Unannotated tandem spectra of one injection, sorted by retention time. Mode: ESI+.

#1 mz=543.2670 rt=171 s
[279.134,100]
[110.073,40]
[336.204,24]
[439.160,19]
[403.095,17]
[280.137,17]
[195.090,16]
[136.075,14]
[510.201,13]
[70.065,11]
[111.074,10]
[182.082,8]
[215.140,8]
[440.159,8]
[129.101,7]
[324.133,7]
[306.121,7]
[294.158,7]
[292.217,6]
[233.130,6]
[173.128,5]
[237.134,5]
[385.094,5]
[482.196,5]
[296.137,5]
[164.122,5]
[337.207,5]
[341.146,4]
[167.085,4]
[281.137,4]
[165.059,4]
[201.124,4]
[373.133,4]
[86.098,4]
[187.075,4]
[199.143,4]

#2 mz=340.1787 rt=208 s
[340.178,100]
[129.103,85]
[84.082,68]
[133.085,63]
[86.097,61]
[89.060,59]
[110.069,57]
[172.118,51]
[177.111,45]

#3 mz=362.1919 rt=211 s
[362.191,100]
[133.086,57]
[89.061,40]
[177.113,17]
[359.684,14]
[134.091,11]
[144.079,9]
[360.181,9]
[166.090,8]
[221.139,8]
[279.155,7]
[129.101,7]
[184.081,7]

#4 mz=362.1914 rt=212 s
[362.191,100]
[120.081,50]
[177.115,24]
[89.062,24]
[133.084,21]
[86.097,20]
[129.103,20]
[178.118,19]
[265.110,16]

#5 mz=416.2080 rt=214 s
[165.056,100]
[207.066,75]
[357.133,60]
[251.091,44]
[211.076,21]
[358.137,20]
[107.050,17]
[166.059,15]
[120.083,14]
[208.069,13]
[129.101,12]
[271.098,11]
[239.073,11]
[84.080,9]
[384.214,9]
[86.097,9]
[252.096,9]
[416.205,7]
[121.030,7]
[183.079,6]
[413.156,5]
[175.073,5]

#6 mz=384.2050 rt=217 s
[384.204,100]
[89.062,55]
[256.078,26]
[129.104,24]
[133.088,24]
[86.098,20]
[175.124,20]

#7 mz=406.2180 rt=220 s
[406.220,100]
[133.086,19]
[89.060,17]
[177.110,11]
[129.102,11]
[84.082,8]
[120.080,8]
[403.707,7]
[84.047,7]
[227.108,6]
[281.038,6]

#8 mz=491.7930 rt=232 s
[89.060,100]
[133.087,99]
[177.112,58]
[144.078,37]
[221.139,15]
[166.092,12]
[124.080,12]
[102.069,9]
[134.088,9]
[375.199,9]
[435.219,8]
[233.072,7]
[479.255,7]
[87.046,6]
[131.070,6]
[481.257,6]
[265.166,6]
[80.055,5]
[73.065,5]
[73.027,5]
[168.103,5]
[121.085,5]
[284.146,5]

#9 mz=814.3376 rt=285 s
[814.335,100]
[756.293,31]
[628.257,11]
[757.307,8]
[129.102,7]
[143.120,5]
[120.083,5]
[758.294,5]

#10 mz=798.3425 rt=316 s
[798.342,100]
[628.260,23]
[629.265,9]
[129.103,6]
[86.097,4]

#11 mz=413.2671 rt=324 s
[413.265,100]
[271.230,2]

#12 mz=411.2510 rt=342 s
[411.250,100]
[119.088,11]
[135.081,4]
[107.086,3]

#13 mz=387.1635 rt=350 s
[136.922,100]
[305.110,25]
[154.932,24]
[323.121,13]
[172.944,11]
[341.130,9]
[243.164,4]
[272.833,4]
[342.133,4]
[225.152,3]
[359.138,3]
[306.113,3]
[156.929,3]
[140.917,3]
[120.926,2]
[325.120,2]

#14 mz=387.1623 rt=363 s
[136.922,100]
[305.109,17]
[154.933,14]
[323.121,12]
[172.946,8]
[341.132,7]
[232.105,4]
[138.919,4]

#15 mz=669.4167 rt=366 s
[669.419,100]
[129.104,1]
[133.085,1]
[493.100,1]
[470.121,1]

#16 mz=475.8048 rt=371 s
[89.060,100]
[437.240,89]
[133.084,82]
[349.187,69]
[305.158,57]
[261.131,45]
[191.103,39]
[87.042,37]
[337.273,35]
[144.076,31]
[259.205,31]
[465.257,28]
[233.069,27]
[166.090,26]
[277.097,25]
[306.281,25]
[365.151,25]

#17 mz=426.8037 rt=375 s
[310.169,100]
[266.179,99]
[284.190,78]
[328.180,76]
[90.056,40]
[302.200,26]
[223.138,23]
[267.184,21]
[311.173,20]
[285.195,17]
[241.146,15]
[329.183,13]
[346.191,12]
[399.219,11]
[272.225,9]
[259.159,7]
[183.173,6]
[225.153,6]
[303.205,6]
[355.228,4]
[243.164,4]
[264.166,4]
[254.213,4]
[320.211,4]
[221.124,4]
[337.218,4]
[314.161,4]
[95.086,4]
[261.174,4]
[268.187,3]
[283.148,3]
[296.154,3]
[252.167,3]
[239.136,3]
[242.151,3]
[282.176,3]

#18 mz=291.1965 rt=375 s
[266.180,100]
[284.190,100]
[223.138,42]
[241.148,30]
[81.997,24]
[285.193,21]
[267.183,20]
[128.003,15]
[259.157,14]
[264.161,13]
[225.152,11]
[282.174,10]
[239.133,10]
[217.048,10]
[146.013,10]
[112.037,9]
[142.991,9]
[161.000,8]
[90.057,8]
[243.162,7]
[254.216,7]
[196.064,7]
[109.994,7]
[112.979,7]
[221.121,6]
[166.052,6]
[224.141,6]
[264.126,5]
[97.992,5]
[95.086,5]
[167.042,5]
[288.182,5]
[236.168,5]
[164.024,4]
[284.149,4]
[71.084,4]

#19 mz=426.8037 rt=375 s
[310.169,100]
[266.180,88]
[284.190,69]
[328.180,67]
[90.055,38]
[302.201,29]
[311.173,17]
[267.183,17]
[223.138,15]
[241.148,14]
[285.195,13]
[272.223,12]
[346.191,11]
[329.184,11]
[259.158,9]
[399.216,8]
[225.154,6]
[303.209,5]
[282.179,4]
[261.177,4]
[264.166,4]
[254.211,4]
[243.163,4]
[183.174,3]
[270.173,3]
[126.024,3]
[373.238,3]
[400.222,3]
[312.178,3]
[284.153,2]
[85.102,2]
[239.132,2]
[300.184,2]
[320.215,2]
[252.276,2]

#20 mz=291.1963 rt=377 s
[266.179,100]
[284.190,78]
[223.137,27]
[241.148,22]
[267.184,19]
[128.003,18]
[81.997,14]
[259.161,12]
[217.051,12]
[285.194,12]
[142.990,9]
[97.991,9]
[264.167,8]
[95.086,8]
[146.012,8]
[282.171,8]
[243.161,8]
[264.132,7]
[254.209,7]
[225.150,6]
[112.035,6]
[260.168,5]
[244.169,5]
[239.136,5]
[90.056,4]
[164.025,4]
[224.140,4]
[109.992,4]
[255.208,4]
[265.168,4]
[84.961,4]
[72.958,4]
[253.106,4]
[126.027,4]

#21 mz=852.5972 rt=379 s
[581.383,100]
[316.187,73]
[582.388,36]
[328.180,21]
[310.170,20]
[399.215,13]
[537.391,7]
[583.391,6]
[493.406,5]
[757.472,4]
[511.413,4]
[272.221,4]
[329.180,3]
[346.186,3]
[254.212,3]
[311.178,3]
[599.396,3]
[90.055,3]
[538.399,3]
[400.224,2]
[266.182,2]
[510.344,2]
[302.203,2]

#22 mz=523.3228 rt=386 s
[523.323,100]
[339.291,41]
[340.295,10]
[128.954,7]
[173.022,6]
[88.040,6]
[349.274,5]
[247.247,5]

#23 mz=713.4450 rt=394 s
[713.445,100]
[133.087,1]

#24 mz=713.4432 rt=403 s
[713.443,100]
[133.094,1]
[165.090,1]

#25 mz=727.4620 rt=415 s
[727.459,100]
[727.299,1]

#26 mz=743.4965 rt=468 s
[743.489,100]
[133.086,5]
[308.273,4]

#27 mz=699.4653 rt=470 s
[699.464,100]
[102.069,3]
[90.978,3]

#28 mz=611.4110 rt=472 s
[611.414,100]
[325.222,4]

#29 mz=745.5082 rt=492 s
[745.509,100]
[311.294,1]
[87.045,1]
[89.061,1]
[103.074,1]
[309.280,1]

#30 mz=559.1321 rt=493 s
[559.131,100]
[301.213,18]
[223.067,14]
[357.069,13]
[225.064,10]
[267.002,8]
[356.067,8]
[224.066,7]
[283.050,7]
[301.064,5]
[358.068,5]
[287.007,5]
[268.997,5]
[299.062,5]
[207.037,5]
[226.043,4]
[355.077,4]
[281.050,4]
[73.049,4]
[300.059,3]
[285.007,3]
[361.030,3]
[373.102,2]
[441.231,2]

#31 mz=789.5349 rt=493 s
[789.535,100]
[184.076,10]
[133.087,3]
[175.135,2]
[89.063,2]
[309.277,2]
[117.090,2]

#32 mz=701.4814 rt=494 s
[701.482,100]
[309.278,1]
[310.285,1]
[184.074,1]
[311.288,1]
[419.223,1]

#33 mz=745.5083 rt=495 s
[745.508,100]
[133.088,2]
[117.092,2]
[168.102,2]

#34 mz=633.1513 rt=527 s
[633.150,100]
[357.069,14]
[223.063,7]
[355.073,6]
[356.072,5]
[225.063,5]
[281.049,5]
[373.097,4]
[299.061,4]
[361.025,3]
[300.063,3]
[269.002,3]
[358.066,3]
[287.006,3]
[266.996,3]
[224.071,3]
[268.000,2]
[341.019,2]
[343.018,2]
[286.009,2]
[301.061,2]
[283.054,2]
[207.032,2]
[371.102,2]
[359.035,2]
[430.091,2]
[149.047,2]
[209.030,2]
[285.012,2]
[227.065,1]
[359.078,1]
[73.049,1]
[282.055,1]
[342.020,1]
[360.027,1]
[372.101,1]

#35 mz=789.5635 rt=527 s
[789.564,100]
[184.073,4]
[117.092,4]
[397.273,4]
[415.283,3]
[787.536,3]
[177.110,2]
[133.087,2]
[357.270,2]
[358.276,2]
[168.106,2]
[124.080,2]
[102.069,2]
[175.136,2]
[242.847,2]
[166.092,2]

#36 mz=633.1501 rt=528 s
[633.150,100]
[357.069,14]
[356.072,7]
[223.064,6]
[266.998,6]
[355.072,5]
[285.009,5]
[281.054,5]
[299.063,5]
[343.017,4]
[301.059,4]
[73.048,4]
[225.060,4]
[269.000,4]
[224.067,3]
[372.100,3]
[268.000,3]
[286.008,3]
[373.099,3]
[283.049,3]
[207.035,2]
[287.005,2]
[284.046,2]
[300.062,2]
[147.066,2]
[431.085,2]
[361.028,2]
[360.035,2]
[430.080,2]
[358.065,2]
[149.044,2]
[227.042,2]
[288.010,2]
[342.021,2]
[359.030,1]

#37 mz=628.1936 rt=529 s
[355.071,100]
[223.063,48]
[356.071,41]
[625.393,35]
[267.003,28]
[285.011,25]
[299.063,22]
[341.020,22]
[281.053,21]
[371.103,17]
[357.069,16]
[225.046,14]
[73.048,14]
[429.087,13]
[626.397,12]
[224.065,11]
[282.051,11]
[149.045,10]
[359.031,8]
[268.004,7]
[297.082,6]
[207.035,6]
[286.013,6]
[372.100,6]
[226.045,5]
[373.096,5]
[625.036,5]
[283.049,5]
[343.013,4]
[342.019,4]
[268.989,4]
[298.083,4]
[445.115,3]

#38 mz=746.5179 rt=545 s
[746.516,100]
[198.056,2]

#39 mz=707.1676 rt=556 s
[707.168,100]
[355.074,7]
[356.073,7]
[357.067,6]
[223.065,6]
[341.018,3]
[373.100,3]
[343.023,3]
[360.026,3]
[361.023,2]
[342.020,2]
[184.887,2]
[268.995,2]
[429.097,2]
[224.064,2]
[299.065,2]
[446.722,2]
[372.105,2]

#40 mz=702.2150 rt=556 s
[355.071,100]
[371.104,41]
[281.052,39]
[341.021,35]
[223.064,34]
[356.073,28]
[267.001,24]
[299.062,21]
[359.029,19]
[285.010,19]
[429.087,18]
[357.070,16]
[225.044,15]
[430.094,13]
[207.035,13]
[342.021,12]
[73.047,12]
[297.089,12]
[184.890,10]
[282.054,10]
[147.065,8]
[372.104,7]
[361.028,7]
[431.093,6]
[268.003,6]
[358.074,6]
[445.117,6]
[301.066,6]
[300.075,6]
[109.102,5]
[342.772,5]
[504.679,5]

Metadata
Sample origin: Homo sapiens
Instrument: maXis
Preparation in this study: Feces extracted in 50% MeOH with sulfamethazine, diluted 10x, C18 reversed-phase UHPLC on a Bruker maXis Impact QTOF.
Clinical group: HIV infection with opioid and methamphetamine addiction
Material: feces
Extract: 50% methanol
Treatment: with buffer
Method: C18 RP-UHPLC, Bruker maXis Impact
Study: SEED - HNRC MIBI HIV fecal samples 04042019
